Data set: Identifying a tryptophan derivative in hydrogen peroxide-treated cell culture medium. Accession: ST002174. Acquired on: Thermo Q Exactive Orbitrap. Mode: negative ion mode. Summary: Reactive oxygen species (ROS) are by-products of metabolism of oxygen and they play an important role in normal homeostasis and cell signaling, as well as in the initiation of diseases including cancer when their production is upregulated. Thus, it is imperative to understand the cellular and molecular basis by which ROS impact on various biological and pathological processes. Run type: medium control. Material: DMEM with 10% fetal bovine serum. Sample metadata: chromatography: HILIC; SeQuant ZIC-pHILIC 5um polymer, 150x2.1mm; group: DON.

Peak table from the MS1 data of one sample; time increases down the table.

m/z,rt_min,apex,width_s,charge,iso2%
335.1000,9.03,3.3e4,19,-,-
178.0595,9.06,2.8e4,11,-,-
294.0351,9.08,3.6e4,14,-,-
288.0213,9.08,2.6e4,14,-,-
172.0458,9.08,2.2e4,15,-,-
94.9625,9.10,7.4e4,8,-,-
119.0654,9.10,5.4e4,14,-,-
198.9797,9.12,9.8e4,28,-,-
132.0292,9.12,4.7e4,34,-,-
91.0389,9.15,5.5e4,17,-,-
146.9650,9.15,2.9e4,46,-,-
186.0778,9.17,2.1e5,25,1,-
110.0349,9.17,2.1e5,25,-,-
171.0669,9.17,1.9e5,25,-,-
134.0349,9.17,1.8e5,27,-,-
130.0400,9.17,1.7e5,27,1,-
111.0189,9.17,1.7e5,35,-,-
175.0619,9.17,1.6e5,20,-,-
108.0192,9.17,1.5e5,27,-,-
177.0774,9.17,1.5e5,20,-,-
162.0664,9.17,1.3e5,28,-,-
149.0459,9.17,1.3e5,20,-,-
90.0087,9.17,1.2e5,25,-,-
172.0621,9.17,1.1e5,25,-,-
198.0779,9.17,1.1e5,24,-,-
202.0728,9.17,1.1e5,27,-,-
68.0130,9.17,1.1e5,25,-,-
144.0557,9.17,7.9e4,27,-,-
187.0619,9.17,7.0e4,13,-,-
184.0622,9.17,6.5e4,17,-,-
160.0507,9.17,6.4e4,25,-,-
161.0824,9.17,6.2e4,28,-,-
158.0463,9.17,6.0e4,27,-,-
210.0780,9.17,5.9e4,27,-,-
137.0458,9.17,5.1e4,18,-,-
117.0195,9.17,5.1e4,27,-,-
84.0192,9.17,5.1e4,8,-,-
173.0462,9.17,4.9e4,18,-,-
135.0302,9.17,4.6e4,14,-,-
146.0350,9.17,4.3e4,25,-,-
140.0455,9.17,4.0e4,28,-,-
229.0839,9.17,3.9e4,25,-,-
176.0569,9.17,3.7e4,11,-,-
187.0730,9.17,3.7e4,20,-,-
151.0617,9.17,3.7e4,8,-,-
196.0623,9.17,3.6e4,18,-,-
193.0724,9.17,3.6e4,25,-,-
120.0192,9.17,3.4e4,32,-,-
146.0543,9.17,3.4e4,25,-,-
158.0714,9.17,3.4e4,27,-,-
98.0349,9.17,3.2e4,32,-,-
69.0083,9.17,3.1e4,33,-,-
200.0572,9.17,3.1e4,25,-,-
147.0304,9.17,2.9e4,20,-,-
155.0354,9.17,2.7e4,31,-,-
227.1047,9.17,2.4e4,34,-,-
138.0299,9.17,2.4e4,24,-,-
150.0299,9.17,2.4e4,25,-,-
107.0152,9.17,2.3e4,31,-,-
156.0769,9.19,3.4e4,14,-,-
118.0400,9.21,1.5e5,27,-,-
190.0728,9.21,9.6e4,27,-,-
146.0714,9.21,7.4e4,27,-,-
161.0460,9.21,7.2e4,11,-,-
106.0201,9.21,6.0e4,13,-,-
135.0666,9.21,5.1e4,27,-,-
174.0777,9.21,4.6e4,25,-,-
184.0622,9.21,3.7e4,13,-,-
133.0590,9.21,3.6e4,25,-,-
185.0824,9.21,3.5e4,8,-,-
188.0935,9.21,2.7e4,29,-,-
218.1043,9.21,2.6e4,31,-,-
170.0464,9.21,2.5e4,21,-,-
116.0244,9.23,6.2e4,25,-,-
180.0208,9.23,5.1e4,11,-,-
173.0560,9.23,3.4e4,13,-,-
232.0646,9.23,3.2e4,13,-,-
239.1048,9.23,3.1e4,25,-,-
255.0998,9.23,2.8e4,18,-,-
220.0835,9.23,2.5e4,16,-,-
178.0615,9.23,2.4e4,21,-,-
151.0601,9.27,7.0e4,14,-,-
415.1320,9.27,4.7e4,22,-,-
190.1408,9.27,4.6e4,9,-,-
335.9023,9.27,2.7e4,22,-,-
180.1101,9.29,1.4e5,19,-,-
115.0521,9.29,1.0e5,9,-,-
391.1550,9.29,9.7e4,19,-,-
336.8985,9.29,9.5e4,26,1,-
355.0359,9.29,8.7e4,18,-,-
118.9171,9.29,8.5e4,6,-,-
245.1141,9.29,8.5e4,26,-,-
242.0796,9.29,8.4e4,14,-,-
105.0182,9.29,8.4e4,20,-,-
356.0289,9.29,8.2e4,18,-,-
194.9051,9.29,8.1e4,21,-,-
116.9274,9.29,8.1e4,21,-,-
405.1048,9.29,6.6e4,23,-,-
399.0967,9.29,6.3e4,17,-,-
265.0442,9.29,5.4e4,21,-,-
149.0445,9.29,5.1e4,14,-,-
300.0184,9.29,4.1e4,14,-,-
172.0696,9.29,3.7e4,19,-,-
586.1799,9.29,3.7e4,17,-,-
409.1240,9.29,3.6e4,17,-,-
401.1819,9.29,3.4e4,18,-,-
68.3499,9.29,2.5e4,17,-,-
413.9990,9.29,2.4e4,18,-,-
414.8761,9.29,2.4e4,23,-,-
276.0546,9.29,2.4e4,23,-,-
361.1409,9.31,2.2e5,13,1,-
163.0392,9.31,1.5e5,18,1,-
157.0512,9.31,1.3e5,16,-,-
119.0491,9.31,8.7e4,10,-,-
392.1469,9.31,3.5e4,18,-,-
173.0461,9.31,2.9e4,9,-,-
180.0225,9.34,1.7e5,14,1,-
181.0632,9.34,7.5e4,17,-,-
94.9629,9.34,7.1e4,14,-,-
173.0826,9.34,6.0e4,6,-,-
161.0459,9.34,5.0e4,7,-,-
106.0204,9.34,4.7e4,17,-,-
164.0457,9.34,3.3e4,27,-,-
185.0825,9.34,2.6e4,10,-,-
212.0753,9.36,2.3e5,24,-,-
371.1680,9.36,1.6e5,13,1,-
403.1773,9.36,8.5e4,17,-,-
220.0461,9.36,6.0e4,22,-,-
596.2072,9.36,4.0e4,14,-,-
442.0369,9.36,3.9e4,17,-,-
192.0974,9.36,3.5e4,17,-,-
205.0711,9.36,3.3e4,16,-,-
363.0560,9.36,3.2e4,18,-,-
381.1955,9.36,2.7e4,11,-,-
432.0095,9.39,1.0e5,21,1,-
170.9961,9.39,7.1e4,120,-,-
394.1534,9.39,4.7e4,16,-,-
134.0600,9.39,2.3e4,10,-,-
203.0919,9.41,5.6e4,11,-,-
94.9918,9.41,4.4e4,244,-,-
190.1412,9.41,4.3e4,11,-,-
218.0220,9.41,4.2e4,25,-,-
205.0823,9.41,3.9e4,15,-,-
189.0962,9.41,2.4e4,16,-,-
94.9965,9.43,7.7e4,41,-,-
236.0238,9.43,6.3e4,24,-,-
401.1569,9.43,6.2e4,12,-,-
215.0556,9.43,2.7e4,69,-,-
231.0871,9.43,2.6e4,23,-,-
283.0686,9.45,4.4e4,22,-,-
187.0620,9.45,3.6e4,8,-,-
411.1842,9.45,2.3e4,14,-,-
242.0408,9.47,9.2e4,30,-,-
180.0208,9.47,7.5e4,9,-,-
178.0503,9.47,2.8e4,13,-,-
258.1823,9.47,2.8e4,19,-,-
96.9763,9.49,2.2e5,133,-,-
283.0784,9.49,2.0e5,13,1,-
175.0619,9.49,5.1e4,12,-,-
214.0719,9.49,4.7e4,19,-,-
207.0294,9.51,6.0e4,19,-,-
136.0394,9.51,4.8e4,25,-,-
222.0404,9.51,3.9e4,16,-,-
308.0130,9.51,2.5e4,19,-,-
342.1196,9.54,2.4e5,13,1,-
173.0809,9.54,8.1e4,11,-,-
352.1470,9.54,7.3e4,14,-,-
91.0389,9.54,5.3e4,11,-,-
93.0178,9.54,5.0e4,161,-,-
256.0592,9.54,3.9e4,14,-,-
252.0682,9.54,3.0e4,17,-,-
210.0039,9.54,2.6e4,20,-,-
171.0404,9.58,2.6e4,16,-,-
171.0670,9.60,6.0e4,14,-,-
189.0776,9.60,4.3e4,16,-,-
172.9156,9.65,2.5e4,7,-,-
287.0522,9.67,9.2e4,24,-,-
194.9392,9.69,1.1e5,23,-,-
156.9421,9.69,7.9e4,29,-,-
162.9592,9.69,5.8e4,22,-,-
288.0493,9.69,4.6e4,20,-,-
180.9573,9.69,3.2e4,23,-,-
174.9613,9.69,3.0e4,29,-,-
285.5365,9.69,2.9e4,14,-,-
234.9321,9.69,2.4e4,21,-,-
228.9315,9.69,2.3e4,25,-,-
572.0816,9.72,6.7e4,11,1,-
140.9646,9.72,5.6e4,25,-,-
188.9387,9.72,4.9e4,22,-,-
116.9585,9.72,4.2e4,163,-,-
166.9565,9.72,3.5e4,27,-,-
175.0619,9.72,3.4e4,7,-,-
156.9541,9.72,3.1e4,22,-,-
175.0716,9.72,3.0e4,12,-,-
172.9981,9.72,2.3e4,31,-,-
74.9927,9.74,1.5e5,126,-,-
310.9022,9.74,8.3e4,26,-,-
134.9721,9.74,7.9e4,23,-,-
201.0762,9.74,3.7e4,14,-,-
222.9145,9.74,3.1e4,21,-,-
